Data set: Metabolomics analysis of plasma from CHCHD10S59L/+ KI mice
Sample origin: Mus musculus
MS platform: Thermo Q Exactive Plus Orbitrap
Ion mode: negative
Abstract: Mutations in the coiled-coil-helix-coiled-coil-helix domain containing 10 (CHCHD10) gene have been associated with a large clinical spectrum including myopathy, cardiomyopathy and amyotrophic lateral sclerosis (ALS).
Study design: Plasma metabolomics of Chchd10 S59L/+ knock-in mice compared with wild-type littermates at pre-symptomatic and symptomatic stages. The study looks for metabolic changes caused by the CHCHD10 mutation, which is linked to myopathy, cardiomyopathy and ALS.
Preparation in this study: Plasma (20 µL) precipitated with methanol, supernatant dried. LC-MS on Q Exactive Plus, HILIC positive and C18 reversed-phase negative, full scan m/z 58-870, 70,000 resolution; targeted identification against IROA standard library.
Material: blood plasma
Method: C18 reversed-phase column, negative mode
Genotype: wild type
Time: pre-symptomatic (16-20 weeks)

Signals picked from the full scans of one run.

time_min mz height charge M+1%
0.02 308.864 3.5e6 - -
0.02 336.859 6.9e6 1 8
0.02 326.830 1.2e6 1 9
0.02 482.790 9.8e5 - -
0.02 334.864 8.3e5 - -
0.39 134.894 1.1e6 - -
0.52 118.926 1.3e6 - -
0.53 117.927 4.9e6 - -
0.58 114.933 2.3e6 - -
0.58 378.779 9.9e5 - -
0.60 116.927 4.2e7 - -
0.60 261.851 3.9e6 - -
0.60 309.857 1.0e6 1 4
0.60 235.926 1.1e7 1 4
0.60 207.931 7.9e6 - -
0.60 352.854 3.5e6 1 9
0.60 118.926 1.2e6 - -
0.64 291.884 2.1e6 1 7
0.64 230.909 8.2e5 - -
0.65 246.887 2.7e6 - -
0.65 275.906 2.0e6 - -
0.65 421.842 1.7e6 1 8
0.65 405.865 1.7e6 1 20
0.65 330.839 1.1e6 1 11
0.65 164.926 1.1e6 - -
0.65 174.955 4.2e7 1 3
0.65 288.937 1.9e7 1 14
0.65 304.914 1.8e7 1 5
0.65 418.895 6.8e6 1 18
0.65 272.959 6.6e6 1 25
0.65 434.872 5.1e6 1 8
0.65 146.960 4.6e6 1 2
0.65 402.917 3.1e6 1 34
0.65 365.884 2.4e6 1 7
0.65 548.853 2.3e6 1 21
0.65 160.975 1.7e6 1 5
0.65 564.831 1.7e6 1 13
0.65 532.875 1.2e6 1 37
0.65 535.823 1.0e6 1 22
0.65 178.948 9.7e5 - -
0.65 308.907 9.0e5 - -
0.65 551.800 8.2e5 1 13
0.66 225.897 1.2e6 - -
0.66 130.983 2.2e6 1 3
0.66 486.883 1.7e6 1 23
0.66 502.860 1.5e6 - -
0.66 616.841 8.5e5 - -
0.67 115.920 2.6e7 1 11
0.67 158.978 1.2e7 1 12
0.67 372.902 3.6e6 1 6
0.67 132.922 3.4e6 - -
0.67 356.924 3.2e6 1 18
0.67 144.923 3.1e6 - -
0.67 99.925 2.4e6 - -
0.67 570.847 1.4e6 - -
0.67 113.925 1.3e6 - -
0.67 554.870 1.3e6 - -
0.67 359.872 9.0e5 - -
0.67 440.889 3.1e6 1 9
0.67 424.912 2.2e6 1 20
0.67 508.876 2.0e6 - -
0.67 576.864 1.7e6 1 13
0.67 492.899 1.3e6 1 23
0.67 560.887 8.9e5 - -
0.67 524.851 8.7e5 - -
0.67 638.835 8.6e5 - -
0.67 242.944 9.5e6 1 5
0.67 226.966 7.3e6 1 11
0.67 310.932 6.3e6 1 5
0.67 294.954 5.4e6 1 13
0.67 644.851 1.0e6 1 21
0.67 371.901 8.9e5 - -
0.67 592.838 8.6e5 - -
0.67 660.826 8.1e5 1 16
0.68 378.918 7.4e6 1 6
0.68 362.941 6.3e6 1 18
0.68 446.906 3.5e6 1 8
0.68 514.893 2.6e6 1 11
0.68 582.880 1.6e6 1 16
0.68 430.929 1.2e6 1 21
0.68 650.868 9.9e5 1 17
0.68 394.893 2.6e6 1 7
0.68 530.868 2.4e6 - -
0.68 462.880 2.3e6 - -
0.68 598.855 2.0e6 1 15
0.68 666.843 1.5e6 1 15
0.68 734.830 1.2e6 1 21
0.68 326.905 1.1e6 - -
0.69 682.817 1.2e6 1 16
0.70 614.829 1.3e6 1 14
0.70 546.842 1.1e6 1 10
0.70 750.804 9.9e5 - -
0.73 740.848 1.4e6 - -
0.73 538.884 8.5e5 - -
0.74 806.789 9.4e5 - -
0.74 452.923 6.3e6 1 10
0.75 112.984 1.2e8 1 2
0.75 248.961 4.7e7 1 5
0.75 180.972 2.4e7 1 3
0.75 128.959 1.3e7 - -
0.75 552.859 1.2e7 1 10
0.75 688.834 5.3e6 - -
0.75 196.946 5.1e6 1 5
0.75 790.769 1.0e6 - -
0.75 798.802 9.1e5 - -
0.75 690.833 9.0e5 1 17
0.75 730.815 8.9e5 1 39
0.75 316.948 2.8e7 1 6
0.75 332.922 2.6e7 1 6
0.75 400.910 1.7e7 1 7
0.75 468.897 1.5e7 1 8
0.75 384.936 1.1e7 1 7
0.75 536.885 9.4e6 1 9
0.75 604.872 5.9e6 1 11
0.75 704.808 5.8e6 1 16
0.75 772.796 4.3e6 1 21
0.75 756.822 3.4e6 1 21
0.75 520.911 3.3e6 1 12
0.75 840.783 2.4e6 1 28
0.75 516.819 2.2e6 1 12
0.75 856.757 2.0e6 1 28
0.75 588.898 1.9e6 1 11
0.75 638.819 1.8e6 1 17
0.75 668.768 1.1e6 1 16
0.75 738.802 1.0e6 1 48
0.75 130.957 9.7e5 - -
0.76 264.935 2.2e7 1 4
0.76 484.871 1.4e7 1 8
0.76 348.896 1.2e7 1 6
0.76 416.884 1.2e7 1 7
0.76 620.846 8.8e6 1 11
0.76 568.833 8.0e6 1 12
0.76 636.820 7.3e6 - -
0.76 500.845 7.3e6 1 10
0.76 280.909 5.4e6 1 6
0.76 432.858 4.1e6 1 8
0.76 652.794 3.6e6 1 13
0.76 720.782 3.6e6 1 17
0.76 672.860 2.7e6 1 15
0.76 364.870 2.6e6 1 7
0.76 804.744 1.7e6 1 28
0.76 736.756 1.6e6 1 14
0.76 814.776 9.5e5 - -
0.76 848.770 8.7e5 1 68
0.76 746.789 8.3e5 1 57
0.76 788.770 3.4e6 1 23
0.76 584.807 3.2e6 1 9
0.76 824.809 1.6e6 1 26
0.76 600.781 9.2e5 - -
0.76 764.809 9.2e5 1 54
0.79 349.025 1.6e6 - -
0.79 172.022 1.4e6 - -
0.79 364.998 1.2e6 1 10
0.79 432.986 1.1e6 1 12
0.79 417.012 9.8e5 - -
0.79 500.974 8.4e5 1 16
0.79 213.049 8.5e6 1 6
0.79 281.037 1.6e6 1 8
0.80 411.932 8.9e5 - -
0.80 343.944 8.2e5 1 10
0.80 327.970 1.3e6 - -
0.80 59.012 8.0e5 - -
0.80 191.994 4.5e6 1 4
0.80 186.038 2.0e6 - -
0.80 242.075 9.4e5 - -
0.80 259.982 8.7e5 - -
0.81 293.049 1.9e6 1 10
0.82 146.045 2.2e6 - -
0.82 118.050 5.1e6 1 6
0.82 198.049 2.0e6 - -
0.82 104.034 1.4e6 - -
0.82 127.050 1.1e6 - -
0.82 128.034 8.7e5 - -
0.82 359.120 8.0e5 1 15
0.83 179.055 2.2e8 1 7
0.83 225.061 1.0e8 1 8
0.83 89.023 6.6e7 1 3
0.83 124.006 3.9e7 1 2
0.83 119.034 3.6e7 1 4
0.83 161.045 3.2e7 1 7
0.83 71.012 2.3e7 1 3
0.83 101.023 2.0e7 1 5
0.83 145.061 1.8e7 1 6
0.83 143.034 1.6e7 1 7
0.83 302.101 9.4e6 1 9
0.83 131.034 5.9e6 1 6
0.83 87.007 5.1e6 1 4
0.83 59.012 4.3e6 1 4
0.83 85.028 2.7e6 - -
0.83 310.126 2.3e6 - -
0.83 130.061 2.2e6 - -
0.83 370.089 1.8e6 1 11
0.83 174.088 1.8e6 - -
0.83 95.013 1.6e6 1 7
0.83 131.082 1.6e6 - -
0.83 113.023 2.5e7 1 6
0.83 149.045 6.2e6 1 6
0.83 117.927 2.3e6 1 7
0.83 304.071 1.6e6 1 15
0.83 164.038 1.5e6 - -
